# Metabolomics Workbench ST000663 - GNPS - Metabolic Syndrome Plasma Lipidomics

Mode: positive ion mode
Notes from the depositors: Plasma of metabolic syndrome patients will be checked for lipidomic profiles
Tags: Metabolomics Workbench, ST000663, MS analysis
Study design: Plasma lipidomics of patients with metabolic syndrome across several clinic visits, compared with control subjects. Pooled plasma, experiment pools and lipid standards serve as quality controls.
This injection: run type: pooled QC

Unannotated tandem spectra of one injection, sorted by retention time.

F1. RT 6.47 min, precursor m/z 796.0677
# less abundant (5–25 %)
766.5723 796.0681 747.4975 623.5002 787.5976 606.5616
# abundant (> 25 %)
579.5302 784.5817 184.0719 785.5843

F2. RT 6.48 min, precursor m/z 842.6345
# less abundant (5–25 %)
842.6346 184.0724
# abundant (> 25 %)
784.5817

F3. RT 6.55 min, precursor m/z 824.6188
# low abundance (≤ 5 %)
185.0768 822.5676 796.5764 808.5891
# less abundant (5–25 %)
184.0732
# abundant (> 25 %)
824.6097 766.5716

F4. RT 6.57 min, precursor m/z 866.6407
# low abundance (≤ 5 %)
464.3530 863.7503
# less abundant (5–25 %)
184.0740 866.6458
# abundant (> 25 %)
808.5862

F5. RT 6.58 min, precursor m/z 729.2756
# less abundant (5–25 %)
184.0647
# abundant (> 25 %)
219.1741 184.0775

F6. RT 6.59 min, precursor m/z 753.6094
# low abundance (≤ 5 %)
751.1343 478.3306 478.3432
# less abundant (5–25 %)
734.5623 694.5450 385.3000 713.4545 184.0748
# abundant (> 25 %)
694.5103 570.5233

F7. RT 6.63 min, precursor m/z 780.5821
# less abundant (5–25 %)
478.3287 639.5136 639.5375 372.1035 373.0900 625.5289 761.5751
# abundant (> 25 %)
184.0742 760.5948 504.3369

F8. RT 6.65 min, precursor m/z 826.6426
# low abundance (≤ 5 %)
811.5996 628.6132
# less abundant (5–25 %)
766.5959 768.6351
# abundant (> 25 %)
768.5868 184.0738

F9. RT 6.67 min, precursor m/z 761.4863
# low abundance (≤ 5 %)
86.0975
# less abundant (5–25 %)
759.1418 124.9998
# abundant (> 25 %)
184.0729 185.0759

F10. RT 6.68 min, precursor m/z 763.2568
# low abundance (≤ 5 %)
124.9996 760.1332 86.0974
# less abundant (5–25 %)
186.0770
# abundant (> 25 %)
184.0730 185.0759

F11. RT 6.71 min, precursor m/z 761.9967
# low abundance (≤ 5 %)
184.9623 86.0976 497.3413
# less abundant (5–25 %)
759.1430 125.0000
# abundant (> 25 %)
184.0731 185.0757

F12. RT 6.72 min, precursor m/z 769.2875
# less abundant (5–25 %)
184.0734 761.5886
# abundant (> 25 %)
760.5844

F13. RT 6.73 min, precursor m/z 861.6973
# low abundance (≤ 5 %)
817.5370 626.3558 185.0767 826.3436
# less abundant (5–25 %)
861.6943 844.5618 219.1718
# abundant (> 25 %)
760.5798 184.0729 760.6052

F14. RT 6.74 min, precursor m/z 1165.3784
# low abundance (≤ 5 %)
761.5681 782.5647 784.5883 768.5873
# less abundant (5–25 %)
761.5908 184.0732 787.6147 786.5980
# abundant (> 25 %)
760.5833 810.5995

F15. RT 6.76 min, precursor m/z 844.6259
# low abundance (≤ 5 %)
185.0762 757.6442
# less abundant (5–25 %)
837.6161
# abundant (> 25 %)
844.6197 786.6018 184.0726 835.6029 836.6084 834.5974

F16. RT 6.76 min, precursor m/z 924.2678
# less abundant (5–25 %)
281.0511 503.1066 519.1377
# abundant (> 25 %)
924.2661 371.1010 355.0695 429.0885 445.1199 889.2310 341.0179

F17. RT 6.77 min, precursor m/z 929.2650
# less abundant (5–25 %)
894.2310 357.0686 373.0990 358.0691 431.0868 432.0875 374.0999 356.0706 355.0696
# abundant (> 25 %)
929.2653

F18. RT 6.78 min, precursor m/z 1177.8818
# less abundant (5–25 %)
810.5992 184.0722 808.5779
# abundant (> 25 %)
760.5852 761.5837 834.6012 786.6030 1177.8660 835.6046 787.6035

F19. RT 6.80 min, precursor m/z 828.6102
# low abundance (≤ 5 %)
810.5837 770.6299 770.5715 820.6173 768.5819
# less abundant (5–25 %)
184.0737 811.6053 810.5999 812.6057
# abundant (> 25 %)
828.6053

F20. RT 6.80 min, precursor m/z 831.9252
# low abundance (≤ 5 %)
185.0776 786.5871
# less abundant (5–25 %)
812.5974
# abundant (> 25 %)
810.5961 811.6010 184.0730

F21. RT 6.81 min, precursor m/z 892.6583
# low abundance (≤ 5 %)
266.0630
# less abundant (5–25 %)
832.5773 431.0667 836.6054 430.0753
# abundant (> 25 %)
834.5918 834.6171 184.0739

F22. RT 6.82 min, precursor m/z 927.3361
# abundant (> 25 %)
892.2282 356.0706 355.0702 372.1017 357.0682 371.1010 373.0990 430.0903 431.0869 447.1178

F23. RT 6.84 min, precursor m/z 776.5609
# low abundance (≤ 5 %)
355.0689 758.5595 371.1091 185.0746 281.0505
# less abundant (5–25 %)
635.5342 184.0734 390.2762
# abundant (> 25 %)
776.5698 387.2892

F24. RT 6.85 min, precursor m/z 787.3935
# low abundance (≤ 5 %)
86.0978
# less abundant (5–25 %)
185.0759 785.0684 124.9998
# abundant (> 25 %)
184.0730

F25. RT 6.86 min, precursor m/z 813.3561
# low abundance (≤ 5 %)
810.5964 125.0001
# less abundant (5–25 %)
186.0774
# abundant (> 25 %)
184.0730 185.0767

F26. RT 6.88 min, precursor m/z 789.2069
# low abundance (≤ 5 %)
124.9998 786.0703 86.0974
# less abundant (5–25 %)
186.0775
# abundant (> 25 %)
184.0736 185.0761

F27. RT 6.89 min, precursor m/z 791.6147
# low abundance (≤ 5 %)
606.5490 187.0774 188.0794 786.5809 86.0976
# less abundant (5–25 %)
184.0726 186.0784 185.0749
# abundant (> 25 %)
791.6119

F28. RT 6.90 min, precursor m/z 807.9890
# low abundance (≤ 5 %)
185.0768
# less abundant (5–25 %)
788.6033
# abundant (> 25 %)
786.5984 787.6025 184.0733

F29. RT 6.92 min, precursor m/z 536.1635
# less abundant (5–25 %)
299.0620 326.9666 341.0159 147.0651 221.0824
# abundant (> 25 %)
536.1633 281.0502 503.1056 415.0379 519.1362

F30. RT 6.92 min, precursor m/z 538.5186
# less abundant (5–25 %)
328.9631 301.0576 147.0652 343.0146
# abundant (> 25 %)
283.0485 505.1052 281.0504 521.1346 417.0327 282.0506

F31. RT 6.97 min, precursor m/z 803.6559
# low abundance (≤ 5 %)
745.6077 745.5785 413.2600 787.5977 785.6396 796.5737 743.5704
# abundant (> 25 %)
803.6554 184.0722 786.5959

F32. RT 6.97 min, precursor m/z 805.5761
# low abundance (≤ 5 %)
787.6445 665.4501 603.5382
# less abundant (5–25 %)
502.3273 184.0710 506.3588 786.5957 787.6055 663.4244
# abundant (> 25 %)
805.5756

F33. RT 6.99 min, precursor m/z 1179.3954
# low abundance (≤ 5 %)
837.5966 797.5998 775.5925 758.5503
# less abundant (5–25 %)
787.6002 184.0733 810.6035 812.6128 774.6049
# abundant (> 25 %)
786.5990

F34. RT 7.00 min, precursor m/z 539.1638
# less abundant (5–25 %)
506.1168 327.9651 282.0512 506.0973 326.9653 284.0494 505.1049
# abundant (> 25 %)
539.1612 283.0486 281.0489

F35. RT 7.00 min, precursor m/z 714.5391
# low abundance (≤ 5 %)
263.2341
# less abundant (5–25 %)
460.2917 293.2833 696.5221 161.1355 340.3286
# abundant (> 25 %)
714.5302 337.2775 378.2763 573.5318

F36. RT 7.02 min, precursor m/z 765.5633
# less abundant (5–25 %)
387.2853 628.5315 388.2949 603.5275 624.5517 745.5461 627.5160 379.2805
# abundant (> 25 %)
765.5618 580.5374

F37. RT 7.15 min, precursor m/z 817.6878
# low abundance (≤ 5 %)
757.5222 186.0748 634.5175 800.6217 761.5950
# less abundant (5–25 %)
758.5162 814.6085 759.5590
# abundant (> 25 %)
759.6328 184.0734

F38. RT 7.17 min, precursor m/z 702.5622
# less abundant (5–25 %)
313.2726 390.2758 355.0682 371.1012 266.2837 311.2635 445.1139
# abundant (> 25 %)
339.2879 561.5183 364.2594

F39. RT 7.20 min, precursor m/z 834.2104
# abundant (> 25 %)
834.2008 371.1034 184.0719 355.0679 812.6273 774.5649 775.5305 812.5854 651.5411 445.1157

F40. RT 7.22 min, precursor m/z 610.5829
# low abundance (≤ 5 %)
312.2477
# less abundant (5–25 %)
355.0703 574.4922 312.2752
# abundant (> 25 %)
575.4909 610.5757

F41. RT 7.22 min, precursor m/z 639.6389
# low abundance (≤ 5 %)
280.1111 223.0489
# less abundant (5–25 %)
88.1138 622.2947 566.2629 264.2644
# abundant (> 25 %)
622.3151 566.2474 639.6409 510.1863

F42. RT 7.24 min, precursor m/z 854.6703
# low abundance (≤ 5 %)
371.1015 838.6445 447.1198 373.0994
# less abundant (5–25 %)
184.0737 854.6732
# abundant (> 25 %)
796.6163

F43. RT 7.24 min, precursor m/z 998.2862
# less abundant (5–25 %)
519.1379
# abundant (> 25 %)
371.1002 998.2820 429.0873 445.1186 355.0688 963.2472 503.1056 281.0507 341.0172

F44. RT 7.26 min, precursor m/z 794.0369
# less abundant (5–25 %)
786.0691 735.6201 124.9984 579.5474 504.3245
# abundant (> 25 %)
184.0728 788.6136 524.3615 185.0764 186.0759

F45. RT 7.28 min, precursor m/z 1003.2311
# abundant (> 25 %)
968.2438 357.0675 373.0993 431.0865 372.1015 358.0688 356.0704 374.0986 447.1178 432.0870

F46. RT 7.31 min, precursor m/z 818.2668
# less abundant (5–25 %)
185.0747 584.5499
# abundant (> 25 %)
184.0723 355.0680 371.0952 788.6169 758.5004 788.5834 341.0179 503.1042

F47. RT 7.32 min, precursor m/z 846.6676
# less abundant (5–25 %)
184.0729
# abundant (> 25 %)
788.6107

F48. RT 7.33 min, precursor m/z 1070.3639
# low abundance (≤ 5 %)
788.5889
# less abundant (5–25 %)
789.5999 788.6437 813.2205 355.0660 728.5392 665.2059 747.0245
# abundant (> 25 %)
1035.2772 88.1137

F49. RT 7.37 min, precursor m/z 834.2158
# low abundance (≤ 5 %)
297.0813
# less abundant (5–25 %)
341.0176 281.0507 223.0632 266.9985
# abundant (> 25 %)
834.2170 371.1009 355.0695 445.1187 429.0872

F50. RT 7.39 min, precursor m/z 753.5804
# less abundant (5–25 %)
735.5588 611.5421 751.1307 203.1764 485.2841
# abundant (> 25 %)
361.2728 362.2768 392.2910 393.2964 612.5399

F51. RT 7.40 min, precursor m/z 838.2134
# less abundant (5–25 %)
184.0735 357.0686 373.0992 372.1031 447.1176 355.0703 356.0706 343.0127 371.1010
# abundant (> 25 %)
838.2127

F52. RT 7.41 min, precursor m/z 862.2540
# low abundance (≤ 5 %)
832.1017
# less abundant (5–25 %)
184.0733 774.6321 355.0644 678.5228 774.6827
# abundant (> 25 %)
862.2456

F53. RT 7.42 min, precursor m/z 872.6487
# low abundance (≤ 5 %)
799.5410 785.5167 855.5938 220.1791 439.2852
# less abundant (5–25 %)
184.0727 219.1735
# abundant (> 25 %)
872.6510 814.6293

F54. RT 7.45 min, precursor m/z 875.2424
# low abundance (≤ 5 %)
59.0636 871.8578 816.6890 815.6649 773.6519
# less abundant (5–25 %)
816.6503 124.9994
# abundant (> 25 %)
875.2411 184.0727 816.6266

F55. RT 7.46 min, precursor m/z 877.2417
# low abundance (≤ 5 %)
59.0720
# less abundant (5–25 %)
59.0629 818.6403 789.6082 184.0765
# abundant (> 25 %)
877.2382

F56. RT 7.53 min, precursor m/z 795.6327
# low abundance (≤ 5 %)
184.0734 793.0659
# less abundant (5–25 %)
736.5581 612.5656
# abundant (> 25 %)
795.6276

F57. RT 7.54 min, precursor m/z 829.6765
# low abundance (≤ 5 %)
430.0856 429.0856 811.6620 355.0663 342.0190 341.0165 771.6129 827.0098
# less abundant (5–25 %)
184.0729
# abundant (> 25 %)
829.6720

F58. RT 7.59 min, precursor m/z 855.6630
# low abundance (≤ 5 %)
795.5006 795.5603 825.5884 639.5693 357.0770
# less abundant (5–25 %)
795.6530 184.0765 797.6279 795.6192
# abundant (> 25 %)
855.6663

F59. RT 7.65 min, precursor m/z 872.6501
# low abundance (≤ 5 %)
185.0764 814.6111 812.1194 687.6202
# less abundant (5–25 %)
813.6752
# abundant (> 25 %)
814.6843 872.6433 184.0723

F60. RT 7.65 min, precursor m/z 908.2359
# low abundance (≤ 5 %)
429.0797 341.0149
# less abundant (5–25 %)
445.1180 281.0497 429.0938 503.1069 223.0622
# abundant (> 25 %)
908.2405 371.1030 355.0691

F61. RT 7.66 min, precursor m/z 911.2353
# less abundant (5–25 %)
373.0948 446.1242 356.0758 355.0670 432.0839 374.0934 372.0988 371.1034 282.0572
# abundant (> 25 %)
911.2313

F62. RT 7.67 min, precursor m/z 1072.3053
# less abundant (5–25 %)
281.0513 341.0176 519.1378
# abundant (> 25 %)
1072.2994 371.1001 445.1182 1037.2643 355.0689 429.0868 503.1063

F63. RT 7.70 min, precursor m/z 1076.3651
# abundant (> 25 %)
1041.2670 373.1001 371.1018 357.0693 355.0705 447.1189 372.1029 431.0873 356.0717 445.1200

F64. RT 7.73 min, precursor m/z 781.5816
# low abundance (≤ 5 %)
640.5946 392.2865 722.4949 184.0757 392.3014
# less abundant (5–25 %)
389.3024 390.3015 393.2946 640.5616
# abundant (> 25 %)
781.5899

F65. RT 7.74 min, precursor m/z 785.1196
# low abundance (≤ 5 %)
124.9959
# less abundant (5–25 %)
502.3152
# abundant (> 25 %)
184.0737 643.5818

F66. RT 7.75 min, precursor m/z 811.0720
# low abundance (≤ 5 %)
587.5984 792.6640 808.0177
# less abundant (5–25 %)
184.0725 750.5693 626.5837
# abundant (> 25 %)
751.5754 627.5848

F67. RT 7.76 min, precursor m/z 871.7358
# less abundant (5–25 %)
184.0726 871.7348
# abundant (> 25 %)
813.6812

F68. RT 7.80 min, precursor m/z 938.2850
# low abundance (≤ 5 %)
889.2301 341.0198 184.0728 281.0508
# less abundant (5–25 %)
355.0684 429.0860 371.1015 445.1217
# abundant (> 25 %)
938.2772 850.6608

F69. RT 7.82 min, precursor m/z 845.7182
# low abundance (≤ 5 %)
769.6513 787.5783 828.7360 758.5773
# less abundant (5–25 %)
184.0727 845.7128
# abundant (> 25 %)
787.6646

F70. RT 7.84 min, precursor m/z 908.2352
# low abundance (≤ 5 %)
297.0820 503.1047
# less abundant (5–25 %)
429.0875 341.0175 281.0504 519.1362
# abundant (> 25 %)
908.2343 371.1008 355.0695 445.1189

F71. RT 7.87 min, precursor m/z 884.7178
# low abundance (≤ 5 %)
767.6380 824.6755
# less abundant (5–25 %)
184.0730 824.6357 824.6641
# abundant (> 25 %)
826.6646

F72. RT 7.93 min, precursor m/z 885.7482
# low abundance (≤ 5 %)
876.7070 766.5948
# less abundant (5–25 %)
825.6674 184.0731 826.6690
# abundant (> 25 %)
827.6909

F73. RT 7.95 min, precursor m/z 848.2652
# low abundance (≤ 5 %)
184.0757
# less abundant (5–25 %)
445.1195 789.6896 341.0196 429.0879 281.0480 266.9965
# abundant (> 25 %)
848.2692 355.0703 371.0992

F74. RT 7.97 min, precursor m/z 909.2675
# less abundant (5–25 %)
281.0515
# abundant (> 25 %)
355.0700 371.1002 356.0691 372.1016 445.1183 446.1192 429.0885 430.0900 341.0173

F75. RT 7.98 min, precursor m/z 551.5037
# low abundance (≤ 5 %)
370.1327
# abundant (> 25 %)
551.5009

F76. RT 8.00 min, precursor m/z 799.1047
# less abundant (5–25 %)
149.0233 636.6068 167.0354 657.5814
# abundant (> 25 %)
391.2883 184.0713 313.2729 577.5198 549.4813 339.2843

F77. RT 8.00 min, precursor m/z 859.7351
# less abundant (5–25 %)
184.0736
# abundant (> 25 %)
801.6792 859.7298

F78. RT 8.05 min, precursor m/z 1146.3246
# less abundant (5–25 %)
519.1379 281.0511 341.0176
# abundant (> 25 %)
1146.3197 1111.2841 371.1001 445.1185 429.0869 355.0692 503.1061

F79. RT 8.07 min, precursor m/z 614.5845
# less abundant (5–25 %)
578.5207 314.2770 340.2921 341.2941 614.5825 339.2941 313.2711 315.2810
# abundant (> 25 %)
579.5231

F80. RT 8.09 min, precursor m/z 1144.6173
# less abundant (5–25 %)
833.6836 503.0971 281.0512 341.0156 963.2667 221.0808
# abundant (> 25 %)
1037.2512 355.0669 429.0859 834.1699

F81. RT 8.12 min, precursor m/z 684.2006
# low abundance (≤ 5 %)
281.0511 400.9850 267.0000 207.0325
# less abundant (5–25 %)
355.0703 221.0841 359.0280
# abundant (> 25 %)
684.2018 429.0891 341.0182

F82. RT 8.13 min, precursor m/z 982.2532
# low abundance (≤ 5 %)
281.0515 341.0194 519.1337 503.1100 267.0022
# less abundant (5–25 %)
371.1007 355.0700 445.1204 429.0886
# abundant (> 25 %)
982.2538

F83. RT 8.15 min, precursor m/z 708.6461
# less abundant (5–25 %)
607.3939 691.5508 667.2614 663.4189 673.5585 648.4441
# abundant (> 25 %)
88.1129 708.6511 663.4482 667.2236

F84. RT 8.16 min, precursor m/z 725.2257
# low abundance (≤ 5 %)
643.5460 427.3299 427.8201 658.9046
# less abundant (5–25 %)
59.0627
# abundant (> 25 %)
725.2321

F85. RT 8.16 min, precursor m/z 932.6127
# low abundance (≤ 5 %)
633.3897
# less abundant (5–25 %)
311.2022 764.4219 199.0764 872.5818 820.4932
# abundant (> 25 %)
932.6149 219.1749 876.5499 255.1359

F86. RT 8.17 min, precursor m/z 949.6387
# low abundance (≤ 5 %)
876.5751 602.3124
# less abundant (5–25 %)
876.5474 932.6116 820.4919 311.2011 255.1379 889.6365
# abundant (> 25 %)
949.6387 219.1735

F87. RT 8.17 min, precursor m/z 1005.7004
# low abundance (≤ 5 %)
423.3235 367.2605
# less abundant (5–25 %)
876.5518 219.1739 255.1382 820.4810 988.6859
# abundant (> 25 %)
1005.7007 932.6133 311.1999

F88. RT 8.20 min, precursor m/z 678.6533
# less abundant (5–25 %)
184.0722
# abundant (> 25 %)
678.6442 381.2950

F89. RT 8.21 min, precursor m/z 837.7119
# abundant (> 25 %)
778.6068 654.6135

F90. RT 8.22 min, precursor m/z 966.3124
# less abundant (5–25 %)
889.2289 371.0977 445.1164 878.6982 281.0515 503.1020 341.0181
# abundant (> 25 %)
966.3114 355.0684 429.0892

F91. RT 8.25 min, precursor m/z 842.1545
# low abundance (≤ 5 %)
632.6219 782.5608 823.6816 125.0009 614.6149
# less abundant (5–25 %)
823.7145
# abundant (> 25 %)
184.0728 842.1617

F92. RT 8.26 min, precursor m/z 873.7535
# less abundant (5–25 %)
184.0727 873.7511
# abundant (> 25 %)
815.6959

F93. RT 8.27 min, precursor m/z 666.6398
# less abundant (5–25 %)
631.5602 630.6280 369.3360 367.3213 631.5429 349.3441 300.2894 282.2783
# abundant (> 25 %)
666.6340 648.6265

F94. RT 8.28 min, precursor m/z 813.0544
# less abundant (5–25 %)
278.2870 264.2700 614.6299 627.5376 185.0771 619.6382
# abundant (> 25 %)
184.0725 794.6901 632.6307 650.6356

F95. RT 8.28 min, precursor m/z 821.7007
# low abundance (≤ 5 %)
762.6656 608.6232 761.4359 638.6054 448.1206 184.0726
# less abundant (5–25 %)
762.6280 638.6371
# abundant (> 25 %)
821.7067

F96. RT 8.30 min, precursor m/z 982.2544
# less abundant (5–25 %)
429.0894 341.0185 281.0519 519.1388 503.1059 297.0827
# abundant (> 25 %)
982.2545 371.1019 355.0705 445.1202

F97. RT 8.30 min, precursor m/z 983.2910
# less abundant (5–25 %)
281.0510 341.0177
# abundant (> 25 %)
371.1015 355.0703 372.1026 445.1202 446.1208 356.0711 429.0883 430.0890

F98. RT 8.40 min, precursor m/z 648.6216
# low abundance (≤ 5 %)
612.6232 252.2625 266.2872 262.2516
# less abundant (5–25 %)
264.2709 282.2733 612.5959
# abundant (> 25 %)
630.6146 648.6304

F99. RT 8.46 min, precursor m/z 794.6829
# low abundance (≤ 5 %)
699.2867 632.6238 605.5491 577.5037 252.2663 503.4064 777.6605
# less abundant (5–25 %)
264.2684 184.0742
# abundant (> 25 %)
794.6746

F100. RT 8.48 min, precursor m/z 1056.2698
# low abundance (≤ 5 %)
341.0176 281.0514 519.1406 503.1077 297.0814
# less abundant (5–25 %)
371.1012 445.1172 355.0697 429.0880
# abundant (> 25 %)
1056.2728

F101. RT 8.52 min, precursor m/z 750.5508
# low abundance (≤ 5 %)
163.0762 361.2707 239.2552
# less abundant (5–25 %)
88.1139
# abundant (> 25 %)
750.5531

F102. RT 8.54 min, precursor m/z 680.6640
# less abundant (5–25 %)
407.3156 495.2686 383.3149 59.0627 381.3035
# abundant (> 25 %)
663.4509 680.6612 607.3878 575.5055 551.3300

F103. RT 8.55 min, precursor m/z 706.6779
# low abundance (≤ 5 %)
264.2742 409.3280 447.1112 370.3609 648.6393 259.2389
# less abundant (5–25 %)
59.0625 630.6234
# abundant (> 25 %)
706.6820

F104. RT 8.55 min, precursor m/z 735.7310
# low abundance (≤ 5 %)
264.2697 648.6199 184.0745 612.6246 282.2817 447.3261
# less abundant (5–25 %)
604.6117
# abundant (> 25 %)
735.7286 88.1132 630.6208

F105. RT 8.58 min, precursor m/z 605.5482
# less abundant (5–25 %)
587.5808 237.2413 236.2321 236.2446
# abundant (> 25 %)
605.5429

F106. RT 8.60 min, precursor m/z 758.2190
# low abundance (≤ 5 %)
359.0276
# less abundant (5–25 %)
503.1053 429.0872 341.0166 415.0358 355.0685 299.0607 221.0837
# abundant (> 25 %)
758.2172 281.0505

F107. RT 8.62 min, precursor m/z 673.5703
# low abundance (≤ 5 %)
673.5164
# abundant (> 25 %)
673.5727 673.6252 672.6108

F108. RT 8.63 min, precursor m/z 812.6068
# low abundance (≤ 5 %)
474.3658 339.3035 69.0481 71.0620 395.3531
# less abundant (5–25 %)
184.0728
# abundant (> 25 %)
812.6155

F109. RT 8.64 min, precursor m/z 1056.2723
# low abundance (≤ 5 %)
503.1052 297.0816
# less abundant (5–25 %)
429.0886 341.0179 519.1372 281.0511
# abundant (> 25 %)
1056.2717 371.1015 445.1198 355.0700

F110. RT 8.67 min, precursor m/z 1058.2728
# less abundant (5–25 %)
371.1002 355.0686 445.1178 373.0974 372.1008 447.1157 429.0871 357.0669 356.0693
# abundant (> 25 %)
1058.2687

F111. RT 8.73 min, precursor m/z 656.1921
# less abundant (5–25 %)
620.5531 267.0011
# abundant (> 25 %)
355.0710 439.3781 223.0629 281.0509 371.1004 656.2013 297.0824 445.1154

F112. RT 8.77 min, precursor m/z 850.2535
# less abundant (5–25 %)
297.0780 281.0550 371.0869 815.2131 762.5900 667.4490
# abundant (> 25 %)
355.0665 371.1065 429.0850 445.1322

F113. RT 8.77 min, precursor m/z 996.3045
# low abundance (≤ 5 %)
908.7368 281.0475 341.0230 658.6122 519.1509
# less abundant (5–25 %)
371.0971 355.0717 445.1235 429.0838
# abundant (> 25 %)
996.3062

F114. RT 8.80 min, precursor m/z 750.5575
# low abundance (≤ 5 %)
390.2790 360.1794
# less abundant (5–25 %)
88.1122 723.5994 705.4865
# abundant (> 25 %)
750.5609

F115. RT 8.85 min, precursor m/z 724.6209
# low abundance (≤ 5 %)
161.1276 88.1094 652.1154
# less abundant (5–25 %)
370.3507 707.5666 371.3563
# abundant (> 25 %)
724.6201 707.5014 707.4487 369.3532

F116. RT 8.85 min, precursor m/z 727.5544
# low abundance (≤ 5 %)
88.1123
# less abundant (5–25 %)
359.2183
# abundant (> 25 %)
727.5632

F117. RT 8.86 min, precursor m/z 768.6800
# less abundant (5–25 %)
88.1159 184.0736 627.5284 627.5500
# abundant (> 25 %)
495.4059 467.3715 579.5382

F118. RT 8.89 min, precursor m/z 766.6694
# less abundant (5–25 %)
88.1113
# abundant (> 25 %)
766.6685 184.0721 625.5224 581.5425 706.5122
